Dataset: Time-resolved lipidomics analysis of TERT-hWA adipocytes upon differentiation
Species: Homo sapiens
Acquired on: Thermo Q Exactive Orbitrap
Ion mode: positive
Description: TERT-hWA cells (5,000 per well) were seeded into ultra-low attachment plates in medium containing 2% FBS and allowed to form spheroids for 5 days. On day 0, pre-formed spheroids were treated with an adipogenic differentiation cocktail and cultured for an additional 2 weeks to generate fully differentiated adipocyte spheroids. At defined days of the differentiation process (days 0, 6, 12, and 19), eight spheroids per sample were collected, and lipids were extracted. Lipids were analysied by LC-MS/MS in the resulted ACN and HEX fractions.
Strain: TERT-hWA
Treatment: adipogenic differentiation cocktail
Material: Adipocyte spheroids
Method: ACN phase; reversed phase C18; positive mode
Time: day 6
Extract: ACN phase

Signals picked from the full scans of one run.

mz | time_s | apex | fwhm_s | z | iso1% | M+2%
538.8002 | 1268 | 5.0e4 | 66 | - | - | -
273.1389 | 1268 | 5.0e4 | 90 | - | - | -
560.4234 | 1270 | 4.6e4 | 16 | - | - | -
701.4089 | 1270 | 4.5e4 | 64 | - | - | -
638.6564 | 1270 | 4.4e4 | 27 | - | - | -
379.2527 | 1270 | 4.2e4 | 27 | - | - | -
338.2319 | 1273 | 5.4e4 | 143 | - | - | -
563.3704 | 1273 | 4.2e4 | 24 | - | - | -
256.1546 | 1273 | 4.1e4 | 35 | - | - | -
402.3580 | 1276 | 6.5e4 | 40 | - | - | -
306.2425 | 1276 | 6.1e4 | 697 | - | - | -
562.5204 | 1276 | 5.4e4 | 21 | - | - | -
613.1836 | 1276 | 5.1e4 | 42 | - | - | -
301.1633 | 1276 | 4.6e4 | 48 | - | - | -
368.2923 | 1278 | 5.6e4 | 101 | - | - | -
288.2253 | 1278 | 5.0e4 | 24 | - | - | -
421.8890 | 1278 | 4.7e4 | 29 | - | - | -
615.5803 | 1278 | 4.4e4 | 40 | - | - | -
583.8797 | 1281 | 1.4e5 | 893 | - | - | -
305.1722 | 1281 | 5.2e4 | 16 | - | - | -
286.2744 | 1281 | 5.2e4 | 45 | - | - | -
319.2844 | 1281 | 5.1e4 | 50 | - | - | -
625.8498 | 1281 | 4.6e4 | 16 | - | - | -
954.7556 | 1281 | 4.1e4 | 16 | - | - | -
363.9300 | 1286 | 9.8e4 | 930 | - | - | -
429.3193 | 1286 | 5.9e4 | 340 | - | - | -
495.8343 | 1286 | 4.9e4 | 13 | - | - | -
463.1312 | 1289 | 4.7e4 | 19 | - | - | -
923.7462 | 1292 | 7.4e4 | 19 | - | - | -
322.2229 | 1292 | 5.1e4 | 56 | - | - | -
295.9426 | 1292 | 5.0e4 | 104 | - | - | -
344.0350 | 1292 | 4.8e4 | 37 | - | - | -
326.2541 | 1292 | 4.6e4 | 32 | - | - | -
300.1136 | 1294 | 5.3e4 | 82 | - | - | -
353.9013 | 1294 | 4.6e4 | 13 | - | - | -
322.2955 | 1294 | 4.2e4 | 72 | - | - | -
810.7527 | 1297 | 6.8e4 | 77 | - | - | -
563.8221 | 1297 | 5.0e4 | 24 | - | - | -
341.2665 | 1297 | 4.8e4 | 27 | - | - | -
674.7750 | 1297 | 4.6e4 | 21 | - | - | -
385.2927 | 1297 | 4.6e4 | 32 | - | - | -
906.8267 | 1300 | 1.1e5 | 726 | - | - | -
897.7311 | 1300 | 6.9e4 | 16 | - | - | -
276.1445 | 1300 | 4.3e4 | 37 | - | - | -
562.5203 | 1302 | 5.7e4 | 56 | - | - | -
432.9188 | 1302 | 4.5e4 | 13 | - | - | -
369.2976 | 1302 | 4.4e4 | 27 | - | - | -
357.2037 | 1305 | 5.7e4 | 88 | - | - | -
300.2536 | 1305 | 5.2e4 | 245 | - | - | -
352.2338 | 1305 | 5.2e4 | 32 | - | - | -
273.1389 | 1305 | 5.0e4 | 24 | - | - | -
334.2226 | 1305 | 5.0e4 | 35 | - | - | -
252.0506 | 1305 | 4.9e4 | 19 | - | - | -
400.2975 | 1308 | 5.1e4 | 80 | - | - | -
850.7858 | 1310 | 1.4e5 | 19 | 1 | 66 | -
855.7417 | 1310 | 1.2e5 | 19 | 1 | 59 | -
321.2054 | 1310 | 5.1e4 | 178 | - | - | -
833.2421 | 1310 | 5.0e4 | 69 | - | - | -
590.3974 | 1310 | 4.6e4 | 24 | - | - | -
267.2319 | 1313 | 4.5e4 | 56 | - | - | -
651.8673 | 1316 | 1.0e5 | 869 | - | - | -
448.3507 | 1316 | 5.3e4 | 42 | - | - | -
628.1936 | 1316 | 4.8e4 | 58 | - | - | -
888.7656 | 1316 | 3.9e4 | 32 | - | - | -
441.2103 | 1318 | 5.3e4 | 88 | - | - | -
384.3471 | 1318 | 5.2e4 | 48 | - | - | -
400.9032 | 1318 | 4.7e4 | 21 | - | - | -
269.0744 | 1321 | 7.1e4 | 957 | - | - | -
285.2426 | 1321 | 6.0e4 | 125 | - | - | -
556.9438 | 1321 | 5.2e4 | 154 | - | - | -
252.2172 | 1321 | 5.0e4 | 42 | - | - | -
291.1567 | 1321 | 4.6e4 | 45 | - | - | -
330.2639 | 1321 | 4.5e4 | 37 | - | - | -
606.7875 | 1321 | 4.3e4 | 24 | - | - | -
855.8289 | 1324 | 4.9e4 | 21 | - | - | -
304.2122 | 1324 | 4.6e4 | 82 | - | - | -
256.1546 | 1324 | 4.1e4 | 27 | - | - | -
829.7261 | 1326 | 6.6e4 | 11 | - | - | -
555.1771 | 1329 | 5.1e4 | 90 | - | - | -
289.1774 | 1329 | 5.0e4 | 80 | - | - | -
276.1446 | 1329 | 4.0e4 | 19 | - | - | -
462.1470 | 1331 | 6.8e4 | 157 | - | - | -
538.1454 | 1331 | 4.7e4 | 45 | - | - | -
322.2227 | 1331 | 4.6e4 | 48 | - | - | -
693.8373 | 1331 | 4.4e4 | 29 | - | - | -
787.8417 | 1334 | 6.5e4 | 743 | - | - | -
456.2302 | 1334 | 5.4e4 | 213 | - | - | -
407.2795 | 1334 | 5.0e4 | 21 | - | - | -
568.3251 | 1337 | 4.4e4 | 42 | - | - | -
329.2302 | 1339 | 5.6e4 | 99 | - | - | -
319.2845 | 1339 | 5.2e4 | 184 | - | - | -
402.3580 | 1339 | 4.8e4 | 40 | - | - | -
344.0349 | 1339 | 4.8e4 | 53 | - | - | -
305.1720 | 1339 | 4.5e4 | 37 | - | - | -
400.2975 | 1342 | 5.2e4 | 40 | - | - | -
283.1754 | 1342 | 5.1e4 | 152 | - | - | -
309.2837 | 1345 | 5.7e4 | 551 | - | - | -
638.6567 | 1345 | 4.1e4 | 45 | - | - | -
348.2020 | 1347 | 5.5e4 | 130 | - | - | -
563.3705 | 1347 | 5.1e4 | 19 | - | - | -
635.8800 | 1347 | 4.9e4 | 72 | - | - | -
303.9850 | 1347 | 4.9e4 | 19 | - | - | -
341.0935 | 1347 | 4.8e4 | 53 | - | - | -
421.8888 | 1350 | 5.8e4 | 154 | - | - | -
327.3817 | 1350 | 5.0e4 | 66 | - | - | -
563.8220 | 1350 | 4.4e4 | 32 | - | - | -
326.2542 | 1353 | 4.9e4 | 64 | - | - | -
258.2067 | 1353 | 4.8e4 | 437 | - | - | -
257.1747 | 1353 | 4.3e4 | 19 | - | - | -
820.7784 | 1355 | 5.0e4 | 88 | - | - | -
268.1991 | 1355 | 4.6e4 | 32 | - | - | -
688.5207 | 1355 | 4.3e4 | 11 | - | - | -
626.8451 | 1358 | 1.2e5 | 917 | - | - | -
777.8130 | 1358 | 6.5e4 | 861 | - | - | -
457.3503 | 1358 | 4.3e4 | 24 | - | - | -
803.5438 | 1361 | 5.1e4 | 80 | - | - | -
369.2976 | 1361 | 4.5e4 | 32 | - | - | -
267.2685 | 1363 | 5.1e4 | 32 | - | - | -
534.8629 | 1363 | 4.5e4 | 29 | - | - | -
265.1049 | 1366 | 6.1e4 | 221 | - | - | -
495.8342 | 1366 | 4.8e4 | 77 | - | - | -
394.3015 | 1369 | 1.0e5 | 1198 | - | - | -
499.9053 | 1369 | 8.7e4 | 936 | - | - | -
830.8087 | 1369 | 5.0e4 | 32 | - | - | -
295.1897 | 1369 | 4.6e4 | 90 | - | - | -
507.8601 | 1369 | 4.1e4 | 32 | - | - | -
332.9157 | 1371 | 5.6e4 | 136 | - | - | -
353.1938 | 1371 | 5.6e4 | 69 | - | - | -
273.1389 | 1371 | 4.9e4 | 35 | - | - | -
263.0817 | 1371 | 4.7e4 | 61 | - | - | -
252.2172 | 1371 | 4.3e4 | 19 | - | - | -
616.8163 | 1374 | 1.1e5 | 901 | - | - | -
709.8258 | 1374 | 8.5e4 | 829 | - | - | -
904.8329 | 1374 | 7.6e4 | 40 | 1 | 62 | -
909.7895 | 1374 | 6.3e4 | 35 | - | - | -
288.2253 | 1374 | 6.3e4 | 72 | - | - | -
274.1885 | 1374 | 5.3e4 | 117 | - | - | -
330.2640 | 1374 | 5.2e4 | 51 | - | - | -
606.7875 | 1374 | 4.2e4 | 40 | - | - | -
614.8193 | 1377 | 1.4e5 | 949 | - | - | -
439.8722 | 1377 | 5.9e4 | 162 | - | - | -
291.1568 | 1377 | 4.8e4 | 35 | - | - | -
464.2934 | 1379 | 5.2e4 | 24 | - | - | -
344.1858 | 1379 | 5.2e4 | 19 | - | - | -
322.2955 | 1379 | 4.5e4 | 43 | - | - | -
585.4770 | 1382 | 4.7e4 | 16 | - | - | -
402.3581 | 1385 | 4.7e4 | 32 | - | - | -
613.1836 | 1385 | 4.7e4 | 75 | - | - | -
252.0507 | 1387 | 4.7e4 | 37 | - | - | -
305.1723 | 1387 | 4.7e4 | 22 | - | - | -
286.2743 | 1387 | 4.7e4 | 21 | - | - | -
341.2670 | 1387 | 4.6e4 | 77 | - | - | -
563.8221 | 1390 | 5.6e4 | 43 | - | - | -
327.3818 | 1390 | 5.3e4 | 19 | - | - | -
357.2036 | 1390 | 5.2e4 | 88 | - | - | -
257.1747 | 1390 | 4.4e4 | 30 | - | - | -
628.1939 | 1393 | 4.3e4 | 27 | - | - | -
392.2287 | 1395 | 5.2e4 | 80 | - | - | -
604.7903 | 1395 | 5.1e4 | 189 | - | - | -
448.3505 | 1398 | 5.1e4 | 77 | - | - | -
407.2794 | 1398 | 5.1e4 | 51 | - | - | -
262.9129 | 1401 | 5.6e4 | 22 | - | - | -
538.1641 | 1401 | 5.3e4 | 298 | - | - | -
463.1314 | 1401 | 5.1e4 | 35 | - | - | -
606.7876 | 1403 | 5.2e4 | 80 | - | - | -
369.2976 | 1403 | 4.6e4 | 13 | - | - | -
285.2059 | 1403 | 4.5e4 | 22 | - | - | -
252.2172 | 1403 | 4.1e4 | 16 | - | - | -
306.2425 | 1406 | 5.8e4 | 168 | - | - | -
601.4720 | 1406 | 5.2e4 | 144 | - | - | -
326.2542 | 1406 | 5.1e4 | 37 | - | - | -
665.4611 | 1406 | 4.6e4 | 120 | - | - | -
351.1781 | 1409 | 5.2e4 | 85 | - | - | -
276.1446 | 1409 | 4.9e4 | 40 | - | - | -
441.2106 | 1409 | 4.6e4 | 45 | - | - | -
341.2670 | 1411 | 4.2e4 | 13 | - | - | -
560.4234 | 1414 | 5.5e4 | 29 | - | - | -
585.4772 | 1414 | 4.9e4 | 27 | - | - | -
341.0938 | 1414 | 4.5e4 | 32 | - | - | -
392.2287 | 1417 | 5.3e4 | 50 | - | - | -
295.9426 | 1419 | 5.1e4 | 67 | - | - | -
672.7780 | 1422 | 4.8e4 | 40 | - | - | -
344.1855 | 1422 | 4.5e4 | 43 | - | - | -
464.2931 | 1425 | 5.0e4 | 19 | - | - | -
322.2954 | 1427 | 4.6e4 | 19 | - | - | -
267.2319 | 1430 | 5.3e4 | 120 | - | - | -
263.0818 | 1430 | 4.8e4 | 56 | - | - | -
281.2108 | 1430 | 4.5e4 | 16 | - | - | -
346.0320 | 1433 | 5.1e4 | 42 | - | - | -
272.2586 | 1435 | 5.5e4 | 146 | - | - | -
489.8765 | 1435 | 5.1e4 | 24 | - | - | -
267.2685 | 1435 | 4.9e4 | 43 | - | - | -
833.2422 | 1438 | 5.2e4 | 53 | - | - | -
538.1459 | 1438 | 4.8e4 | 75 | - | - | -
311.2948 | 1438 | 4.6e4 | 21 | - | - | -
407.2794 | 1438 | 4.5e4 | 42 | - | - | -
355.1732 | 1438 | 4.3e4 | 32 | - | - | -
377.2688 | 1441 | 5.8e4 | 74 | - | - | -
374.3268 | 1441 | 5.3e4 | 45 | - | - | -
628.1940 | 1441 | 5.0e4 | 61 | - | - | -
297.2791 | 1441 | 5.0e4 | 75 | - | - | -
353.1939 | 1443 | 5.1e4 | 77 | - | - | -
304.2122 | 1443 | 5.0e4 | 56 | - | - | -
359.8591 | 1443 | 4.6e4 | 24 | - | - | -
369.2975 | 1443 | 4.4e4 | 42 | - | - | -
427.2460 | 1446 | 5.4e4 | 224 | - | - | -
820.7779 | 1446 | 4.9e4 | 27 | - | - | -
322.2226 | 1446 | 4.4e4 | 40 | - | - | -
563.3707 | 1449 | 5.0e4 | 122 | - | - | -
300.8958 | 1451 | 5.2e4 | 64 | - | - | -
803.5439 | 1451 | 4.9e4 | 50 | - | - | -
339.1781 | 1451 | 4.6e4 | 40 | - | - | -
341.2669 | 1451 | 4.6e4 | 40 | - | - | -
291.1567 | 1454 | 5.1e4 | 42 | - | - | -
441.2103 | 1454 | 4.7e4 | 19 | - | - | -
280.1755 | 1457 | 4.3e4 | 35 | - | - | -
258.2067 | 1459 | 5.6e4 | 90 | - | - | -
431.2375 | 1459 | 5.3e4 | 21 | - | - | -
367.2098 | 1459 | 5.1e4 | 27 | - | - | -
330.2640 | 1462 | 4.4e4 | 27 | - | - | -
555.1773 | 1465 | 4.8e4 | 53 | - | - | -
286.1651 | 1465 | 4.4e4 | 16 | - | - | -
641.8384 | 1467 | 9.0e4 | 907 | - | - | -
604.7904 | 1467 | 5.8e4 | 56 | - | - | -
429.3191 | 1467 | 5.8e4 | 45 | - | - | -
328.2483 | 1467 | 5.6e4 | 266 | - | - | -
371.8849 | 1467 | 5.1e4 | 34 | - | - | -
353.2300 | 1467 | 4.4e4 | 29 | - | - | -
448.3507 | 1470 | 5.4e4 | 58 | - | - | -
349.2370 | 1470 | 4.9e4 | 72 | - | - | -
286.2742 | 1470 | 4.6e4 | 45 | - | - | -
301.9882 | 1470 | 4.1e4 | 27 | - | - | -
344.0350 | 1473 | 5.7e4 | 125 | - | - | -
601.4721 | 1473 | 5.4e4 | 37 | - | - | -
441.2104 | 1473 | 5.1e4 | 26 | - | - | -
311.2945 | 1475 | 4.9e4 | 19 | - | - | -
287.1473 | 1475 | 4.6e4 | 19 | - | - | -
371.1010 | 1475 | 4.2e4 | 13 | - | - | -
357.2036 | 1478 | 5.5e4 | 37 | - | - | -
665.4613 | 1478 | 4.3e4 | 32 | - | - | -
300.1137 | 1480 | 5.6e4 | 173 | - | - | -
295.9426 | 1480 | 5.5e4 | 16 | - | - | -
421.8889 | 1480 | 4.9e4 | 16 | - | - | -
402.3580 | 1480 | 4.7e4 | 93 | - | - | -
974.8142 | 1480 | 4.6e4 | 40 | - | - | -
563.8222 | 1483 | 4.9e4 | 136 | - | - | -
263.1630 | 1483 | 4.7e4 | 21 | - | - | -
253.1049 | 1486 | 5.8e4 | 170 | - | - | -
344.1857 | 1486 | 5.2e4 | 24 | - | - | -
355.2817 | 1488 | 7.4e4 | 791 | - | - | -
680.8669 | 1488 | 6.5e4 | 56 | - | - | -
257.1747 | 1488 | 5.2e4 | 59 | - | - | -
304.2124 | 1488 | 5.0e4 | 19 | - | - | -
820.7780 | 1491 | 5.3e4 | 21 | - | - | -
384.3474 | 1491 | 4.6e4 | 37 | - | - | -
257.2113 | 1494 | 4.9e4 | 13 | - | - | -
672.5267 | 1496 | 5.3e4 | 37 | - | - | -
322.2954 | 1496 | 4.7e4 | 45 | - | - | -
638.6567 | 1496 | 4.6e4 | 21 | - | - | -
538.1464 | 1499 | 5.5e4 | 109 | - | - | -
291.1936 | 1499 | 4.8e4 | 90 | - | - | -
538.8003 | 1502 | 5.9e4 | 223 | - | - | -
688.5213 | 1504 | 5.1e4 | 29 | - | - | -
310.9131 | 1507 | 5.5e4 | 189 | - | - | -
334.3316 | 1507 | 4.8e4 | 48 | - | - | -
273.1389 | 1510 | 6.1e4 | 96 | - | - | -
341.0938 | 1510 | 5.7e4 | 93 | - | - | -
628.1934 | 1510 | 5.0e4 | 29 | - | - | -
341.9301 | 1510 | 4.7e4 | 32 | - | - | -
281.2108 | 1510 | 4.5e4 | 40 | - | - | -
560.4235 | 1515 | 6.5e4 | 64 | - | - | -
568.3253 | 1515 | 6.0e4 | 51 | - | - | -
267.2319 | 1515 | 5.0e4 | 53 | - | - | -
391.3109 | 1515 | 4.4e4 | 30 | - | - | -
300.2536 | 1518 | 5.4e4 | 88 | - | - | -
371.1013 | 1518 | 4.4e4 | 22 | - | - | -
303.9851 | 1521 | 5.0e4 | 77 | - | - | -
304.2123 | 1523 | 5.8e4 | 32 | - | - | -
346.0320 | 1523 | 5.2e4 | 67 | - | - | -
439.8724 | 1526 | 5.7e4 | 91 | - | - | -
297.2792 | 1526 | 5.3e4 | 27 | - | - | -
301.9882 | 1526 | 4.4e4 | 21 | - | - | -
335.1748 | 1529 | 7.9e4 | 735 | - | - | -
352.1032 | 1529 | 5.4e4 | 32 | - | - | -
339.1782 | 1529 | 5.1e4 | 101 | - | - | -
421.8888 | 1529 | 4.6e4 | 29 | - | - | -
295.9426 | 1529 | 4.5e4 | 43 | - | - | -
307.3040 | 1529 | 4.2e4 | 24 | - | - | -
256.0795 | 1529 | 4.2e4 | 16 | - | - | -
601.4719 | 1531 | 5.0e4 | 24 | - | - | -
274.1713 | 1534 | 6.0e4 | 634 | - | - | -
531.4778 | 1534 | 5.4e4 | 13 | - | - | -
462.1470 | 1536 | 7.2e4 | 117 | - | - | -
283.1754 | 1536 | 6.1e4 | 125 | - | - | -
670.8380 | 1536 | 5.6e4 | 59 | - | - | -
399.1785 | 1536 | 4.6e4 | 29 | - | - | -
268.1992 | 1539 | 5.6e4 | 59 | - | - | -
322.2955 | 1539 | 5.0e4 | 37 | - | - | -
538.8001 | 1542 | 6.3e4 | 35 | - | - | -
488.9561 | 1544 | 8.4e4 | 620 | - | - | -
327.3819 | 1544 | 6.4e4 | 162 | - | - | -
281.2107 | 1544 | 5.1e4 | 32 | - | - | -
326.2543 | 1544 | 4.9e4 | 16 | - | - | -
336.2382 | 1544 | 4.4e4 | 29 | - | - | -
498.4007 | 1544 | 4.2e4 | 24 | - | - | -
680.8670 | 1547 | 6.0e4 | 104 | - | - | -
306.2426 | 1547 | 5.8e4 | 146 | - | - | -
457.3502 | 1547 | 5.0e4 | 24 | - | - | -
429.3194 | 1547 | 4.6e4 | 27 | - | - | -
399.2499 | 1553 | 6.9e4 | 839 | - | - | -
708.5128 | 1553 | 5.7e4 | 35 | - | - | -
364.1752 | 1553 | 4.9e4 | 19 | - | - | -
384.3474 | 1553 | 4.4e4 | 37 | - | - | -
638.6569 | 1558 | 6.0e4 | 67 | - | - | -
601.4720 | 1558 | 6.0e4 | 202 | - | - | -
344.1857 | 1558 | 4.9e4 | 13 | - | - | -
263.1634 | 1558 | 4.5e4 | 32 | - | - | -
409.3725 | 1563 | 9.4e4 | 925 | - | - | -
628.1937 | 1563 | 5.2e4 | 35 | - | - | -
387.1359 | 1563 | 4.7e4 | 32 | - | - | -
322.2230 | 1563 | 4.6e4 | 21 | - | - | -
287.1476 | 1563 | 4.5e4 | 48 | - | - | -
290.2773 | 1566 | 4.5e4 | 21 | - | - | -
567.8927 | 1569 | 4.6e4 | 19 | - | - | -
536.8034 | 1571 | 6.0e4 | 343 | - | - | -
777.8132 | 1574 | 5.3e4 | 27 | - | - | -
329.2304 | 1574 | 5.1e4 | 24 | - | - | -
309.2838 | 1577 | 6.5e4 | 292 | - | - | -
429.3195 | 1577 | 6.2e4 | 53 | - | - | -
272.2588 | 1577 | 5.3e4 | 56 | - | - | -
353.2301 | 1577 | 4.6e4 | 51 | - | - | -
774.2737 | 1579 | 6.8e4 | 396 | - | - | -
425.9068 | 1579 | 5.5e4 | 19 | - | - | -
332.8972 | 1579 | 5.4e4 | 19 | - | - | -
289.1775 | 1582 | 5.8e4 | 210 | - | - | -
353.1940 | 1582 | 5.7e4 | 114 | - | - | -
291.1568 | 1584 | 6.0e4 | 96 | - | - | -
371.1013 | 1584 | 5.5e4 | 24 | - | - | -
833.2419 | 1584 | 4.9e4 | 24 | - | - | -
371.8853 | 1584 | 4.4e4 | 16 | - | - | -
357.2037 | 1587 | 5.3e4 | 45 | - | - | -
568.3251 | 1587 | 4.9e4 | 21 | - | - | -
286.1652 | 1590 | 4.7e4 | 29 | - | - | -
257.2113 | 1592 | 5.2e4 | 24 | - | - | -
405.2638 | 1592 | 4.9e4 | 19 | - | - | -
322.2954 | 1592 | 4.9e4 | 19 | - | - | -
613.1838 | 1595 | 7.0e4 | 486 | - | - | -
367.2101 | 1595 | 5.4e4 | 146 | - | - | -
585.4771 | 1598 | 6.2e4 | 77 | - | - | -
336.2383 | 1598 | 5.4e4 | 42 | - | - | -
646.4599 | 1598 | 4.9e4 | 21 | - | - | -
301.9882 | 1600 | 6.2e4 | 51 | - | - | -
297.2058 | 1600 | 5.4e4 | 13 | - | - | -
334.2951 | 1600 | 4.7e4 | 45 | - | - | -
281.2110 | 1603 | 5.3e4 | 35 | - | - | -
300.2536 | 1603 | 4.9e4 | 27 | - | - | -
659.5137 | 1603 | 4.6e4 | 37 | - | - | -
402.8247 | 1606 | 7.5e4 | 850 | - | - | -
295.1899 | 1606 | 6.7e4 | 438 | - | - | -
470.8123 | 1606 | 6.6e4 | 492 | - | - | -
418.2440 | 1606 | 5.0e4 | 19 | - | - | -
280.1756 | 1606 | 4.8e4 | 72 | - | - | -
468.8727 | 1606 | 4.4e4 | 13 | - | - | -
562.5205 | 1608 | 7.7e4 | 417 | - | - | -
495.8343 | 1608 | 6.0e4 | 245 | - | - | -
258.2068 | 1608 | 5.6e4 | 11 | - | - | -
334.8374 | 1608 | 5.6e4 | 32 | - | - | -
538.8004 | 1608 | 5.0e4 | 35 | - | - | -
334.3317 | 1608 | 4.8e4 | 19 | - | - | -
409.9180 | 1611 | 5.6e4 | 83 | - | - | -
702.5368 | 1614 | 7.1e4 | 338 | - | - | -
476.4188 | 1614 | 6.9e4 | 141 | - | - | -
391.2636 | 1614 | 5.3e4 | 16 | - | - | -
427.8470 | 1616 | 8.7e4 | 645 | - | - | -
665.4611 | 1616 | 7.1e4 | 287 | - | - | -
365.3459 | 1616 | 5.1e4 | 56 | - | - | -
389.2689 | 1616 | 4.9e4 | 34 | - | - | -
256.2637 | 1619 | 1.3e5 | 730 | - | - | -
332.0058 | 1619 | 1.0e5 | 574 | - | - | -
285.2426 | 1619 | 7.9e4 | 592 | - | - | -
362.2272 | 1619 | 7.8e4 | 217 | - | - | -
359.8591 | 1619 | 7.8e4 | 337 | - | - | -
271.2270 | 1619 | 7.6e4 | 847 | - | - | -
276.1808 | 1619 | 7.6e4 | 752 | - | - | -
305.1721 | 1619 | 6.5e4 | 64 | - | - | -
670.8377 | 1619 | 6.0e4 | 56 | - | - | -
329.2108 | 1619 | 5.9e4 | 74 | - | - | -
555.4664 | 1619 | 5.6e4 | 24 | - | - | -
384.3474 | 1619 | 4.8e4 | 37 | - | - | -
386.1517 | 1622 | 1.4e5 | 1554 | - | - | -
346.0319 | 1622 | 6.9e4 | 53 | - | - | -
374.3268 | 1622 | 6.8e4 | 387 | - | - | -
832.2415 | 1622 | 6.4e4 | 213 | 1 | 82 | -
257.2113 | 1622 | 5.3e4 | 21 | - | - | -
666.6881 | 1622 | 4.8e4 | 37 | - | - | -
400.8279 | 1624 | 8.0e4 | 781 | - | - | -
688.2008 | 1624 | 5.5e4 | 29 | - | - | -
448.3508 | 1627 | 7.7e4 | 364 | - | - | -
268.1991 | 1627 | 6.1e4 | 135 | - | - | -
307.1520 | 1627 | 5.2e4 | 21 | - | - | -
